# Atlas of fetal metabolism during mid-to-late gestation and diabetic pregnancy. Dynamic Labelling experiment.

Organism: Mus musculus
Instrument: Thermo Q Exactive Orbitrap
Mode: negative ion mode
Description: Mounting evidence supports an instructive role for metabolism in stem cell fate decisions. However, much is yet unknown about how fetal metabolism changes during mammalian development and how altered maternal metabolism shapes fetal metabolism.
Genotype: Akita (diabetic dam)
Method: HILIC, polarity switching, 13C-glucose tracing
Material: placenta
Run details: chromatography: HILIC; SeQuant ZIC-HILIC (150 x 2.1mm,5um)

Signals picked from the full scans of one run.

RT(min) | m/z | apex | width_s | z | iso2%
10.85 | 240.8697 | 7.3e4 | 48 | - | -
10.85 | 260.8915 | 7.2e4 | 17 | - | -
10.85 | 238.8690 | 5.0e4 | 24 | - | -
10.85 | 237.8700 | 5.0e4 | 20 | - | -
10.85 | 238.9093 | 4.5e4 | 17 | - | -
10.85 | 234.8711 | 4.3e4 | 20 | - | -
10.85 | 210.9304 | 3.4e4 | 51 | - | -
10.85 | 239.8702 | 2.9e4 | 41 | - | -
10.85 | 242.8718 | 2.8e4 | 41 | - | -
10.85 | 136.8901 | 2.4e4 | 41 | - | -
10.85 | 354.8941 | 2.4e4 | 13 | - | -
10.85 | 615.0895 | 2.1e4 | 17 | - | -
10.85 | 370.8699 | 1.5e4 | 121 | - | -
10.91 | 264.9511 | 7.2e4 | 24 | - | -
10.91 | 166.9737 | 2.0e4 | 38 | - | -
10.91 | 288.9080 | 1.8e4 | 48 | - | -
10.91 | 286.9328 | 1.5e4 | 13 | - | -
10.91 | 246.8969 | 1.3e4 | 34 | - | -
10.91 | 215.0552 | 9.4e3 | 41 | - | -
10.96 | 269.9281 | 9.3e3 | 64 | - | -
11.02 | 177.0907 | 1.3e4 | 268 | - | -
11.02 | 229.9341 | 9.1e3 | 17 | - | -
11.08 | 201.1344 | 1.8e5 | 21 | 1 | -
11.08 | 368.9978 | 4.1e4 | 17 | - | -
11.08 | 286.9240 | 1.8e4 | 163 | - | -
11.08 | 440.8584 | 1.5e4 | 159 | - | -
11.08 | 223.1165 | 1.4e4 | 14 | - | -
11.08 | 321.8940 | 1.2e4 | 174 | - | -
11.08 | 167.9430 | 1.1e4 | 21 | - | -
11.08 | 205.0719 | 9.5e3 | 48 | - | -
11.14 | 294.9026 | 1.1e5 | 176 | - | -
11.14 | 94.9759 | 2.0e4 | 64 | - | -
11.19 | 334.8950 | 1.1e5 | 173 | - | -
11.19 | 310.8766 | 6.1e4 | 176 | - | -
11.19 | 442.8337 | 9.3e3 | 17 | - | -
11.19 | 123.0437 | 8.9e3 | 44 | - | -
11.19 | 434.8537 | 7.7e3 | 21 | - | -
11.25 | 171.9590 | 4.3e4 | 361 | - | -
11.25 | 237.9311 | 4.2e4 | 176 | - | -
11.25 | 216.1343 | 1.8e4 | 14 | - | -
11.25 | 282.9099 | 1.5e4 | 169 | - | -
11.25 | 238.9280 | 1.3e4 | 91 | - | -
11.25 | 276.9002 | 1.1e4 | 24 | - | -
11.25 | 326.8504 | 9.8e3 | 74 | - | -
11.25 | 221.1171 | 8.4e3 | 31 | - | -
11.25 | 271.2270 | 8.3e3 | 51 | - | -
11.31 | 161.0917 | 2.0e4 | 24 | - | -
11.31 | 189.0401 | 1.4e4 | 17 | - | -
11.31 | 136.9899 | 9.6e3 | 37 | - | -
11.31 | 307.9940 | 9.6e3 | 78 | - | -
11.31 | 146.0445 | 8.5e3 | 27 | - | -
11.37 | 192.9101 | 1.8e5 | 51 | - | -
11.37 | 114.9326 | 1.5e5 | 51 | - | -
11.37 | 579.0248 | 1.0e5 | 14 | - | -
11.37 | 350.8592 | 8.9e4 | 51 | 1 | 12
11.37 | 497.0636 | 8.5e4 | 14 | - | -
11.37 | 118.9254 | 8.1e4 | 51 | - | -
11.37 | 176.8939 | 7.3e4 | 51 | - | -
11.37 | 189.1232 | 7.0e4 | 20 | - | -
11.37 | 442.0154 | 6.2e4 | 17 | - | -
11.37 | 274.8798 | 5.6e4 | 51 | - | -
11.37 | 171.0735 | 3.1e4 | 24 | - | -
11.37 | 194.8951 | 2.5e4 | 41 | - | -
11.37 | 402.9935 | 2.2e4 | 14 | - | -
11.37 | 211.1049 | 1.6e4 | 14 | - | -
11.42 | 196.9020 | 1.5e5 | 51 | - | -
11.42 | 273.8822 | 1.4e5 | 51 | - | -
11.42 | 99.9243 | 6.5e4 | 58 | - | -
11.42 | 543.9633 | 5.8e4 | 17 | - | -
11.42 | 565.9450 | 4.7e4 | 14 | - | -
11.42 | 270.8877 | 3.6e4 | 51 | - | -
11.42 | 136.9415 | 3.3e4 | 108 | - | -
11.42 | 587.9266 | 2.6e4 | 17 | - | -
11.42 | 285.1534 | 2.6e4 | 14 | - | -
11.42 | 180.0737 | 1.9e4 | 17 | - | -
11.42 | 178.9017 | 1.7e4 | 128 | - | -
11.42 | 244.8737 | 1.6e4 | 31 | - | -
11.42 | 138.9090 | 1.6e4 | 44 | - | -
11.42 | 215.0635 | 1.5e4 | 20 | - | -
11.42 | 177.9017 | 1.5e4 | 91 | - | -
11.42 | 343.0099 | 1.5e4 | 17 | - | -
11.42 | 426.8580 | 1.3e4 | 162 | - | -
11.42 | 168.0805 | 1.2e4 | 128 | - | -
11.42 | 156.9197 | 1.1e4 | 27 | - | -
11.42 | 145.9821 | 1.1e4 | 71 | - | -
11.42 | 177.8939 | 1.0e4 | 38 | - | -
11.42 | 162.0295 | 9.1e3 | 41 | - | -
11.48 | 184.9662 | 2.5e4 | 515 | - | -
11.48 | 237.0982 | 2.0e4 | 20 | - | -
11.48 | 172.9913 | 9.8e3 | 27 | - | -
11.48 | 116.9195 | 9.6e3 | 104 | - | -
11.53 | 206.9487 | 6.9e4 | 364 | - | -
11.53 | 268.9235 | 6.0e4 | 176 | - | -
11.53 | 312.0102 | 5.1e4 | 179 | - | -
11.53 | 312.9132 | 3.9e4 | 172 | - | -
11.53 | 360.8866 | 3.3e4 | 176 | - | -
11.53 | 94.9824 | 2.0e4 | 61 | - | -
11.53 | 526.8171 | 1.0e4 | 108 | - | -
11.53 | 482.8247 | 9.7e3 | 77 | - | -
11.59 | 188.9380 | 1.6e5 | 381 | - | -
